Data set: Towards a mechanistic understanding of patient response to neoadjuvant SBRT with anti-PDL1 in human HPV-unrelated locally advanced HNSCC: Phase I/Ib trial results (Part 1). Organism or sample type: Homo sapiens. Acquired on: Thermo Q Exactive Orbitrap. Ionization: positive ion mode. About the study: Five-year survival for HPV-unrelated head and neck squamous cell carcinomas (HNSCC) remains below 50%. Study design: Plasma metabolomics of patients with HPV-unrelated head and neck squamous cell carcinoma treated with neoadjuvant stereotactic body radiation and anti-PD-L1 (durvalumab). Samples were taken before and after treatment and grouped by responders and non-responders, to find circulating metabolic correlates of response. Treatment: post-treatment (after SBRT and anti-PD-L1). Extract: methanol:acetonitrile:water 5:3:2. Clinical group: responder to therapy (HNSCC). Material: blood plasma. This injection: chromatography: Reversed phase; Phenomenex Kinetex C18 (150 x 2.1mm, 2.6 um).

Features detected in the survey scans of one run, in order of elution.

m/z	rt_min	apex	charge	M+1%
110.020	0.67	3.6e5	-	-
200.859	0.67	3.5e5	-	-
153.066	0.67	2.9e5	-	-
716.698	0.67	2.8e5	-	-
731.854	0.67	2.6e5	-	-
182.985	0.67	2.6e5	-	-
97.534	0.67	2.3e5	-	-
310.999	0.67	2.3e5	-	-
838.802	0.67	2.2e5	-	-
158.003	0.67	2.2e5	-	-
234.024	0.67	1.9e5	-	-
452.039	0.67	1.9e5	-	-
430.057	0.67	1.6e5	-	-
98.919	0.67	1.5e5	-	-
98.512	0.67	1.4e5	-	-
227.079	0.67	1.2e5	-	-
188.035	0.67	1.2e5	-	-
158.012	0.67	1.2e5	-	-
298.052	0.67	1.1e5	-	-
388.072	0.67	1.1e5	-	-
232.154	0.67	1.0e5	-	-
209.092	0.67	1.0e5	-	-
111.537	0.67	9.4e4	-	-
100.040	0.67	7.9e4	-	-
157.061	0.67	7.5e4	-	-
145.035	0.67	6.7e4	-	-
296.024	0.67	6.6e4	-	-
243.027	0.67	6.2e4	-	-
380.969	0.67	3.7e5	-	-
258.865	0.67	3.5e5	-	-
258.817	0.67	3.4e5	-	-
200.906	0.67	3.4e5	-	-
100.076	0.67	3.4e5	-	-
224.885	0.67	3.1e5	-	-
280.847	0.67	2.9e5	-	-
101.071	0.67	2.9e5	-	-
260.862	0.67	2.6e5	-	-
124.938	0.67	2.5e5	-	-
180.904	0.67	2.5e5	-	-
284.888	0.67	2.3e5	-	-
183.974	0.67	2.3e5	-	-
652.732	0.67	2.1e5	-	-
320.865	0.67	1.8e5	-	-
282.844	0.67	1.7e5	-	-
492.057	0.67	1.7e5	-	-
115.039	0.67	1.7e5	-	-
97.077	0.67	1.7e5	-	-
114.055	0.67	1.6e5	-	-
96.045	0.67	1.6e5	-	-
180.086	0.67	1.6e5	-	-
172.956	0.67	1.6e5	-	-
120.966	0.67	1.6e5	-	-
756.717	0.67	1.5e5	-	-
146.081	0.67	1.5e5	-	-
239.149	0.67	1.4e5	-	-
163.060	0.67	1.2e5	-	-
514.039	0.67	1.1e5	-	-
134.039	0.67	1.1e5	-	-
438.928	0.67	1.1e5	-	-
215.128	0.67	1.0e5	-	-
121.975	0.67	9.5e4	-	-
266.115	0.67	7.6e4	-	-
140.070	0.67	7.5e4	-	-
154.050	0.67	7.2e4	-	-
146.060	0.67	5.7e4	-	-
360.967	0.68	3.7e5	-	-
674.809	0.68	1.8e5	-	-
86.061	0.68	1.8e5	-	-
240.925	0.68	1.7e5	-	-
382.865	0.68	1.4e5	-	-
582.207	0.68	1.4e5	-	-
712.753	0.68	1.3e5	-	-
202.904	0.68	1.1e5	-	-
244.896	0.68	8.4e4	-	-
442.970	0.68	7.4e4	-	-
656.225	0.68	6.6e4	-	-
246.854	0.69	5.0e4	-	-
181.071	0.70	1.1e5	-	-
178.993	0.70	6.1e4	-	-
116.995	0.70	5.9e4	-	-
182.048	0.70	4.8e4	-	-
142.123	0.70	3.9e4	-	-
113.108	0.70	3.4e4	-	-
269.107	0.70	3.0e4	-	-
121.101	0.70	2.7e4	-	-
261.037	0.70	7.7e4	-	-
115.095	0.70	3.7e4	-	-
144.982	0.70	3.4e4	-	-
157.086	0.70	3.2e4	-	-
139.086	0.70	2.6e4	-	-
156.984	0.71	1.3e5	-	-
151.075	0.71	4.7e4	-	-
149.071	0.71	4.0e4	-	-
196.126	0.71	3.8e4	-	-
97.065	0.71	2.9e4	-	-
200.201	0.71	2.8e4	-	-
109.065	0.71	2.6e4	-	-
185.030	0.71	2.6e4	-	-
117.091	0.71	2.2e4	-	-
131.010	0.71	3.3e5	-	-
673.849	0.71	2.6e5	-	-
218.984	0.71	1.3e5	-	-
201.984	0.71	1.0e5	-	-
100.989	0.71	8.4e4	-	-
198.010	0.71	5.9e4	-	-
75.045	0.71	5.4e4	-	-
167.107	0.71	4.9e4	-	-
112.087	0.71	4.2e4	-	-
158.981	0.71	3.9e4	-	-
115.958	0.71	3.6e4	-	-
170.033	0.71	3.0e4	-	-
287.148	0.71	2.7e4	-	-
268.104	0.72	2.9e5	-	-
165.031	0.72	1.9e5	-	-
84.056	0.72	1.7e5	-	-
519.138	0.72	8.9e4	1	47
200.128	0.72	4.2e4	-	-
704.210	0.72	3.9e4	-	-
203.007	0.72	3.5e4	-	-
594.157	0.72	3.2e4	-	-
105.091	0.72	3.1e4	-	-
206.067	0.72	2.8e4	-	-
172.169	0.72	3.2e4	-	-
182.104	0.73	3.7e4	-	-
170.117	0.73	3.4e4	-	-
269.247	0.73	2.3e4	-	-
98.061	0.74	6.9e4	-	-
168.960	0.74	4.6e4	-	-
116.011	0.74	4.0e4	-	-
73.029	0.74	3.6e4	-	-
150.038	0.74	3.5e4	-	-
174.112	0.74	3.0e4	-	-
153.054	0.74	2.2e4	-	-
687.865	0.74	1.2e5	-	-
158.154	0.74	6.2e4	-	-
111.092	0.74	4.7e4	-	-
334.974	0.74	4.6e4	-	-
667.176	0.74	4.3e4	-	-
356.956	0.74	4.2e4	-	-
116.985	0.74	3.9e4	-	-
314.969	0.74	3.5e4	-	-
687.829	0.74	3.3e4	-	-
179.106	0.74	3.0e4	-	-
633.809	0.74	3.0e4	-	-
180.102	0.74	2.9e4	-	-
297.242	0.74	2.7e4	-	-
147.065	0.74	2.7e4	-	-
120.012	0.74	2.7e4	-	-
100.022	0.74	2.5e4	-	-
113.071	0.75	2.6e5	-	-
379.899	0.75	1.1e5	-	-
90.092	0.75	1.1e5	-	-
172.977	0.75	1.1e5	-	-
128.951	0.75	5.3e4	-	-
258.980	0.75	4.8e4	-	-
169.977	0.75	3.6e4	-	-
538.147	0.75	3.6e4	-	-
114.987	0.75	3.3e4	-	-
137.987	0.75	3.2e4	-	-
214.003	0.75	3.0e4	-	-
140.082	0.75	2.5e4	-	-
101.035	0.75	2.3e4	-	-
237.221	0.76	3.2e4	-	-
120.024	0.76	2.8e4	-	-
72.045	0.76	5.6e4	-	-
203.081	0.76	3.8e4	-	-
109.076	0.76	2.8e4	-	-
508.188	0.77	1.0e5	1	37
232.953	0.77	9.7e4	-	-
313.948	0.77	9.7e4	-	-
313.034	0.77	4.9e4	-	-
171.138	0.77	4.4e4	-	-
317.899	0.77	4.2e4	-	-
332.206	0.77	4.1e4	-	-
89.072	0.77	4.0e4	-	-
584.204	0.77	3.9e4	-	-
300.946	0.77	3.7e4	-	-
334.925	0.77	3.6e4	-	-
430.028	0.77	3.5e4	-	-
357.974	0.77	2.9e4	-	-
127.979	0.77	2.9e4	-	-
368.896	0.77	2.7e4	-	-
323.977	0.77	2.7e4	-	-
336.922	0.77	2.5e4	-	-
298.948	0.77	1.3e5	-	-
272.007	0.77	9.5e4	-	-
117.102	0.77	8.1e4	-	-
335.977	0.77	7.7e4	-	-
277.971	0.77	6.2e4	-	-
321.998	0.77	5.8e4	-	-
304.938	0.77	4.8e4	-	-
264.180	0.77	3.9e4	-	-
111.021	0.77	3.3e4	-	-
256.030	0.77	2.9e4	-	-
209.154	0.77	2.8e4	-	-
112.062	0.77	2.8e4	-	-
276.986	0.78	5.8e4	-	-
234.950	0.78	3.1e4	-	-
633.925	0.78	2.5e4	-	-
149.940	0.78	2.1e4	-	-
291.951	0.79	3.4e5	-	-
429.025	0.79	2.9e5	-	-
299.932	0.79	1.3e5	-	-
332.977	0.79	1.1e5	-	-
233.982	0.79	1.1e5	-	-
325.871	0.79	7.8e4	-	-
434.169	0.79	6.5e4	-	-
209.937	0.79	6.2e4	-	-
279.927	0.79	5.7e4	-	-
263.911	0.79	4.5e4	-	-
235.003	0.79	4.2e4	-	-
509.925	0.79	3.0e4	-	-
219.966	0.79	3.5e5	-	-
201.956	0.79	1.5e5	-	-
495.931	0.79	1.2e5	-	-
240.987	0.79	1.1e5	-	-
327.869	0.79	6.8e4	-	-
497.928	0.79	4.9e4	-	-
261.009	0.79	2.4e4	-	-
535.949	0.80	1.4e5	1	25
519.896	0.80	1.3e5	-	-
517.898	0.80	1.2e5	-	-
490.975	0.80	1.1e5	-	-
127.075	0.80	5.9e4	-	-
471.954	0.80	4.9e4	-	-
149.026	0.80	4.1e4	-	-
111.081	0.80	3.8e4	-	-
185.153	0.80	3.7e4	-	-
415.964	0.80	2.5e5	1	11
439.977	0.80	2.3e5	-	-
651.980	0.80	1.2e5	1	34
459.954	0.80	1.2e5	1	37
647.025	0.80	9.1e4	-	-
133.050	0.80	4.4e4	-	-
173.117	0.80	4.1e4	-	-
299.258	0.80	3.9e4	-	-
130.123	0.80	3.9e4	-	-
83.050	0.80	3.6e4	-	-
197.153	0.80	3.4e4	-	-
82.066	0.80	3.3e4	-	-
268.978	0.80	3.3e4	-	-
194.081	0.80	3.1e4	-	-
595.135	0.80	2.8e4	-	-
629.998	0.81	1.3e5	-	-
839.051	0.81	7.7e4	-	-
151.112	0.81	4.6e4	-	-
157.086	0.81	4.5e4	-	-
85.065	0.81	4.0e4	-	-
184.097	0.81	3.9e4	-	-
189.039	0.81	2.0e5	-	-
207.050	0.81	1.8e5	-	-
117.055	0.81	1.2e5	-	-
101.024	0.81	1.2e5	-	-
232.994	0.81	6.7e4	-	-
153.018	0.81	4.8e4	-	-
131.022	0.82	3.3e5	-	-
119.034	0.82	1.4e5	-	-
165.039	0.82	9.1e4	-	-
105.019	0.82	6.8e4	-	-
70.001	0.82	6.2e4	-	-
291.011	0.82	5.2e4	-	-
115.050	0.82	5.2e4	-	-
391.284	0.82	4.9e4	-	-
128.202	0.82	4.2e4	-	-
135.044	0.82	4.2e4	-	-
325.132	0.82	4.2e4	-	-
128.034	0.82	4.1e4	-	-
408.046	0.82	3.5e5	1	31
216.050	0.82	2.3e5	-	-
208.365	0.82	1.4e5	-	-
211.776	0.82	1.3e5	-	-
169.097	0.82	1.0e5	-	-
213.260	0.82	7.4e4	-	-
469.999	0.82	6.4e4	-	-
395.987	0.82	5.0e4	-	-
141.055	0.82	3.9e4	-	-
153.038	0.82	3.6e4	-	-
126.027	0.82	3.6e4	-	-
227.022	0.82	3.5e4	-	-
297.242	0.82	2.6e4	-	-
188.055	0.83	3.7e5	-	-
161.044	0.83	9.6e4	-	-
227.200	0.83	7.9e4	-	-
787.143	0.83	7.8e4	-	-
170.081	0.83	6.2e4	-	-
180.029	0.84	2.8e5	1	12
198.040	0.84	1.7e5	-	-
115.003	0.84	1.3e5	-	-
235.092	0.84	1.3e5	-	-
225.060	0.84	1.3e5	-	-
442.975	0.84	8.1e4	-	-
391.987	0.84	7.7e4	-	-
225.043	0.84	7.3e4	-	-
170.045	0.84	6.8e4	-	-
84.021	0.84	6.8e4	-	-
199.169	0.84	6.3e4	-	-
137.079	0.84	3.9e4	-	-
126.091	0.84	3.8e4	-	-
140.034	0.84	3.6e4	-	-
150.027	0.84	3.3e4	-	-
138.066	0.84	2.8e4	-	-
152.034	0.84	3.6e5	-	-
324.128	0.84	2.1e5	-	-
594.114	0.84	1.9e5	1	33
385.061	0.84	1.9e5	-	-
631.006	0.84	1.8e5	1	23
441.979	0.84	9.0e4	-	-
205.086	0.84	7.9e4	-	-
593.156	0.84	6.1e4	-	-
451.988	0.84	5.3e4	-	-
520.985	0.84	4.6e4	-	-
786.140	0.85	3.5e5	-	-
234.060	0.85	3.5e5	-	-
212.509	0.85	1.9e5	-	-
542.143	0.85	6.1e4	-	-
153.127	0.85	5.2e4	-	-
197.005	0.85	5.0e4	-	-
299.258	0.85	4.4e4	-	-
198.992	0.85	4.2e4	-	-
196.126	0.85	3.0e4	-	-
149.023	0.85	3.2e5	-	-
404.034	0.85	2.6e5	-	-
100.051	0.85	5.9e4	-	-
204.086	0.85	5.5e4	-	-
167.081	0.85	4.8e4	-	-
73.066	0.85	4.4e4	-	-
429.088	0.85	4.0e4	-	-
113.024	0.85	3.8e4	-	-
164.070	0.85	3.0e4	-	-
623.028	0.85	2.9e4	-	-
410.022	0.86	2.0e5	-	-
213.262	0.86	6.7e4	-	-
216.791	0.86	5.9e4	-	-
601.045	0.86	5.8e4	-	-
183.138	0.86	5.3e4	-	-
166.058	0.86	5.1e4	-	-
123.081	0.86	4.7e4	-	-
123.117	0.86	4.1e4	-	-
137.060	0.86	4.0e4	-	-
117.066	0.86	4.0e4	-	-
180.065	0.86	3.8e4	-	-
520.138	0.86	3.8e4	-	-
407.030	0.86	3.2e5	-	-
599.056	0.86	1.9e5	1	38
123.044	0.86	1.7e5	-	-
439.982	0.86	1.2e5	-	-
131.070	0.86	4.4e4	-	-
243.986	0.86	4.2e4	-	-
112.062	0.86	4.0e4	-	-
133.099	0.86	3.1e4	-	-
228.232	0.86	2.8e4	-	-
433.978	0.87	1.0e5	-	-
155.106	0.87	9.5e4	-	-
155.081	0.87	4.4e4	-	-
166.050	0.87	3.8e4	-	-
223.096	0.87	3.6e4	-	-
71.050	0.87	2.8e4	-	-
124.039	0.87	3.0e5	-	-
440.980	0.87	2.4e5	-	-
102.034	0.87	2.3e5	-	-
232.521	0.87	2.1e5	-	-
699.865	0.87	1.8e5	-	-
99.045	0.87	1.6e5	-	-
252.972	0.87	1.2e5	-	-
162.058	0.87	1.0e5	-	-
436.983	0.87	9.7e4	-	-
404.536	0.87	7.5e4	-	-
108.045	0.87	7.2e4	-	-
236.149	0.87	6.8e4	-	-
411.023	0.87	6.0e4	-	-
200.092	0.87	4.4e4	-	-
160.060	0.87	4.3e4	-	-
185.117	0.87	4.3e4	-	-
140.082	0.87	3.7e4	-	-
141.055	0.87	3.4e4	-	-
185.153	0.87	3.2e4	-	-
126.055	0.88	3.5e5	-	-
165.055	0.88	3.5e5	-	-
110.060	0.88	2.1e5	-	-
630.192	0.88	1.3e5	1	43
154.086	0.88	1.1e5	-	-
807.060	0.88	1.0e5	-	-
328.983	0.88	1.0e5	-	-
408.032	0.88	9.4e4	-	-
610.183	0.88	7.4e4	-	-
119.049	0.88	5.8e4	-	-
356.992	0.88	5.7e4	-	-
673.850	0.88	5.4e4	-	-
213.185	0.88	5.0e4	-	-
214.122	0.88	4.3e4	-	-
538.148	0.88	4.1e4	-	-
175.119	0.88	4.0e4	-	-
168.102	0.88	3.9e4	-	-
131.082	0.88	6.9e4	-	-
795.849	0.88	5.4e4	-	-
199.046	0.88	4.6e4	-	-
227.164	0.88	2.9e4	-	-
75.056	0.89	1.8e5	-	-
118.065	0.90	3.6e4	-	-
629.194	0.90	2.0e5	-	-
